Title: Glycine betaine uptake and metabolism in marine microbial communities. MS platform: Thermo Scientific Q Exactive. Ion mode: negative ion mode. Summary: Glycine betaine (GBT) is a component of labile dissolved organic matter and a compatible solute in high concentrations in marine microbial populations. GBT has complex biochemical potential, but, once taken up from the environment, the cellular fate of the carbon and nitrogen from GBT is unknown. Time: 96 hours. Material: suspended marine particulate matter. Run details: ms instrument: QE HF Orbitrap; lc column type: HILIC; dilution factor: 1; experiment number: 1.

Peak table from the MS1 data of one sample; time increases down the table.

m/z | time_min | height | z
61.005 | 0.92 | 2.0e5 | -
156.920 | 0.92 | 1.1e5 | -
171.102 | 0.92 | 9.6e4 | -
400.868 | 0.94 | 1.3e5 | -
195.905 | 0.94 | 8.9e4 | -
228.041 | 0.96 | 2.0e5 | -
63.999 | 0.96 | 1.5e5 | -
129.091 | 0.99 | 1.5e5 | -
61.017 | 1.00 | 2.9e5 | -
61.001 | 1.02 | 6.2e5 | -
61.027 | 1.02 | 3.3e5 | -
76.969 | 1.03 | 1.2e5 | -
210.059 | 1.12 | 3.8e5 | -
92.049 | 1.12 | 1.7e5 | -
330.871 | 1.12 | 1.1e5 | -
227.202 | 1.12 | 9.4e4 | -
186.078 | 1.13 | 6.1e5 | -
146.071 | 1.13 | 4.5e5 | -
228.036 | 1.13 | 1.9e5 | -
101.023 | 1.13 | 1.3e5 | -
158.072 | 1.13 | 1.0e5 | -
148.051 | 1.15 | 6.0e5 | -
144.056 | 1.15 | 3.6e5 | -
111.055 | 1.15 | 3.6e5 | -
135.067 | 1.15 | 2.2e5 | -
174.078 | 1.15 | 2.2e5 | -
143.915 | 1.15 | 1.2e5 | -
370.863 | 1.15 | 1.0e5 | -
163.062 | 1.18 | 7.2e5 | -
92.024 | 1.18 | 7.1e5 | -
90.009 | 1.18 | 5.1e5 | -
172.062 | 1.18 | 4.3e5 | -
162.067 | 1.18 | 3.9e5 | -
110.035 | 1.18 | 3.5e5 | -
184.062 | 1.18 | 3.1e5 | -
121.040 | 1.18 | 2.4e5 | -
160.051 | 1.18 | 2.3e5 | -
156.056 | 1.18 | 2.2e5 | -
239.105 | 1.18 | 2.1e5 | -
135.055 | 1.18 | 2.0e5 | -
